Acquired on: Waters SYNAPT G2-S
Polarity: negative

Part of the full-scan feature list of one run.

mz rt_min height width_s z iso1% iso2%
371.149 6.05 1.3e3 32 - - -
452.193 6.10 1.4e5 17 - - -
383.153 6.10 4.4e4 12 - - -
503.192 6.10 3.0e4 20 - - -
345.155 6.10 2.4e4 28 - - -
453.176 6.10 1.3e4 17 1 22 -
201.113 6.10 1.1e4 17 - - -
413.143 6.10 3.9e3 37 - - -
385.151 6.10 3.1e3 17 1 19 -
475.159 6.10 3.1e3 15 - - -
223.096 6.10 3.1e3 24 - - -
451.141 6.10 2.6e3 20 - - -
297.134 6.10 2.3e3 20 - - -
548.307 6.10 1.8e3 29 - - -
336.148 6.10 1.3e3 17 - - -
457.170 6.10 1.1e3 20 - - -
527.286 6.18 2.6e4 24 - - -
429.213 6.18 2.2e4 20 1 22 -
431.192 6.18 1.3e4 15 1 16 -
537.233 6.18 7.9e3 20 - - -
497.201 6.18 3.0e3 24 1 34 -
595.273 6.18 2.8e3 20 - - -
377.181 6.18 2.7e3 24 - - -
387.203 6.18 2.4e3 15 - - -
267.123 6.18 1.8e3 24 - - -
363.166 6.18 1.7e3 37 - - -
475.216 6.18 1.3e3 37 - - -
385.169 6.24 2.2e4 17 - - -
389.181 6.24 1.8e4 17 1 16 -
464.192 6.24 1.2e4 25 - - -
463.180 6.24 8.2e3 29 - - -
530.164 6.24 4.0e3 29 - - -
246.075 6.24 3.9e3 24 2 26 -
447.223 6.24 2.4e3 29 - - -
459.185 6.24 2.1e3 29 - - -
213.150 6.24 1.6e3 17 - - -
520.223 6.24 1.6e3 20 - - -
253.145 6.24 1.5e3 29 - - -
433.208 6.30 7.6e4 12 - - -
525.270 6.30 5.4e4 12 1 28 -
213.113 6.30 5.3e4 15 - - -
483.260 6.30 2.3e4 25 - - -
431.228 6.30 1.6e4 29 1 23 -
455.190 6.30 1.6e4 15 1 20 -
235.096 6.30 1.5e4 15 - - -
448.161 6.30 7.9e3 25 - - -
425.181 6.30 7.2e3 15 1 24 -
593.258 6.30 6.9e3 12 1 31 -
583.312 6.30 5.1e3 20 - - -
499.216 6.30 2.5e3 32 - - -
287.150 6.30 1.6e3 15 - - -
405.177 6.30 1.3e3 37 - - -
493.169 6.30 1.2e3 24 - - -
473.202 6.30 1.2e3 25 - - -
539.249 6.38 1.6e5 17 1 25 -
415.234 6.38 1.3e4 13 - - -
523.255 6.38 7.4e3 17 - - -
453.176 6.38 6.1e3 17 - - -
455.154 6.38 3.8e3 29 - - -
509.238 6.38 3.3e3 25 - - -
511.255 6.38 3.1e3 17 - - -
483.222 6.38 2.1e3 17 - - -
520.177 6.38 2.0e3 29 - - -
403.197 6.38 1.8e3 41 - - -
535.312 6.38 1.4e3 22 - - -
271.121 6.38 1.3e3 25 - - -
503.249 6.38 1.2e3 29 - - -
521.238 6.38 1.2e3 34 - - -
481.244 6.44 1.7e5 22 1 24 -
341.124 6.44 9.1e4 17 1 14 -
352.086 6.44 7.3e4 13 1 18 -
409.112 6.44 3.2e4 17 - - -
165.093 6.44 2.5e4 17 - - -
272.129 6.44 1.7e4 17 - - -
549.231 6.44 1.3e4 17 - - -
193.036 6.44 7.0e3 17 - - -
233.080 6.44 3.2e3 22 - - -
477.101 6.44 3.0e3 22 - - -
273.171 6.44 2.7e3 20 - - -
617.218 6.44 2.1e3 22 - - -
385.169 6.52 4.3e4 17 1 19 88
175.025 6.52 2.6e4 25 1 7 2
113.024 6.52 1.9e4 25 1 7 -
474.177 6.52 8.2e3 17 1 27 -
477.214 6.52 3.1e3 12 1 38 -
496.159 6.52 2.5e3 32 - - -
463.255 6.52 1.6e3 24 - - -
377.218 6.52 1.2e3 25 - - -
425.145 6.52 1.1e3 41 - - -
247.095 6.52 1.1e3 20 - - -
417.176 6.52 1.1e3 20 - - -
479.229 6.58 1.3e5 20 1 22 -
343.140 6.58 1.0e5 13 1 14 3
411.127 6.58 2.8e4 13 1 18 -
389.182 6.58 2.0e4 17 1 21 -
527.214 6.58 1.5e4 29 - - -
167.108 6.58 1.3e4 17 - - -
547.216 6.58 9.2e3 25 - - -
413.200 6.58 8.8e3 17 - - -
369.174 6.58 5.8e3 25 - - -
505.265 6.58 4.2e3 25 - - -
624.340 6.58 4.0e3 17 - - -
429.176 6.58 3.6e3 17 - - -
427.162 6.58 2.0e3 25 - - -
547.102 6.58 1.5e3 17 - - -
488.062 6.58 1.3e3 20 - - -
627.338 6.58 1.3e3 24 - - -
483.057 6.58 1.2e3 24 - - -
467.192 6.66 2.4e4 20 - - -
476.192 6.66 1.2e4 17 - - -
643.369 6.66 5.3e3 15 - - -
409.186 6.66 4.9e3 15 - - -
523.254 6.66 3.3e3 15 - - -
215.129 6.66 3.0e3 15 - - -
507.223 6.66 2.8e3 15 - - -
545.167 6.66 1.3e3 20 - - -
237.112 6.66 1.1e3 29 - - -
329.160 6.72 5.7e4 20 1 15 -
427.197 6.72 2.9e4 17 1 21 -
461.221 6.72 2.6e4 17 1 24 -
305.161 6.72 2.5e4 20 - - -
415.197 6.72 1.1e4 20 1 22 -
527.285 6.72 7.8e3 29 - - -
527.250 6.72 7.4e3 17 - - -
397.147 6.72 6.4e3 15 - - -
529.266 6.72 5.8e3 17 - - -
495.185 6.72 4.7e3 20 - - -
227.129 6.72 4.6e3 20 - - -
441.176 6.72 4.3e3 17 - - -
373.149 6.72 3.1e3 29 - - -
437.180 6.72 2.7e3 29 1 24 -
532.312 6.72 2.5e3 24 - - -
319.139 6.72 2.5e3 20 - - -
481.207 6.78 2.2e4 15 1 26 -
435.223 6.78 1.4e4 24 - - -
225.113 6.78 1.2e4 15 - - -
271.155 6.78 5.5e3 15 - - -
503.190 6.78 5.1e3 24 - - -
457.206 6.78 3.6e3 29 1 23 -
413.182 6.78 2.8e3 44 - - -
483.186 6.78 1.8e3 29 - - -
391.235 6.78 1.7e3 17 - - -
455.227 6.78 1.6e3 29 - - -
405.213 6.78 1.3e3 20 - - -
497.237 6.78 1.1e3 25 - - -
462.285 6.78 1.1e3 37 - - -
509.275 6.86 3.3e4 17 - - -
565.301 6.86 1.7e4 17 1 33 -
613.359 6.86 8.8e3 20 - - -
507.259 6.86 5.9e3 24 - - -
488.192 6.86 5.1e3 24 - - -
577.265 6.86 3.7e3 17 - - -
333.156 6.86 2.4e3 13 - - -
232.059 6.86 1.8e3 29 2 34 -
625.358 6.86 1.7e3 17 - - -
313.166 6.86 1.5e3 20 - - -
263.128 6.86 1.3e3 70 - - -
567.318 6.92 1.1e5 24 1 29 -
378.102 6.92 3.2e4 12 - - -
463.234 6.92 3.1e4 17 1 27 -
495.224 6.92 2.6e4 20 - - -
589.299 6.92 2.0e4 17 - - -
411.202 6.92 1.8e4 17 1 21 -
429.177 6.92 8.9e3 17 1 17 -
367.140 6.92 6.8e3 20 - - -
298.145 6.92 6.6e3 25 1 26 -
446.291 6.92 5.2e3 20 - - -
531.221 6.92 4.3e3 25 - - -
401.217 6.92 2.7e3 33 - - -
459.223 6.92 2.3e3 45 - - -
515.286 6.92 1.4e3 49 - - -
511.290 7.00 5.8e4 17 1 27 6
367.158 7.00 1.8e4 17 - - -
229.145 7.00 1.2e4 17 - - -
627.374 7.00 9.8e3 13 1 40 -
469.227 7.00 7.9e3 17 1 28 13
579.278 7.00 7.6e3 12 - - -
624.340 7.00 4.8e3 29 - - -
280.622 7.00 4.4e3 37 2 30 -
287.611 7.00 2.3e3 20 - - -
431.228 7.00 2.1e3 22 1 22 -
443.228 7.00 1.4e3 49 - - -
241.145 7.00 1.1e3 33 - - -
528.263 7.06 9.5e4 22 1 26 -
345.155 7.06 3.1e4 17 - - -
509.239 7.06 1.6e4 17 - - -
417.213 7.06 1.6e4 17 1 22 -
413.143 7.06 1.0e4 17 - - -
461.239 7.06 4.9e3 17 - - -
169.124 7.06 4.6e3 24 - - -
551.247 7.06 4.1e3 29 - - -
487.254 7.06 3.0e3 17 1 27 -
419.227 7.06 1.9e3 24 - - -
493.243 7.06 1.5e3 20 - - -
465.250 7.14 6.6e5 20 1 23 -
533.237 7.14 6.3e4 15 - - -
601.224 7.14 1.0e4 25 - - -
369.156 7.14 6.6e3 17 - - -
238.078 7.14 3.6e3 24 2 34 -
549.196 7.14 2.0e3 20 - - -
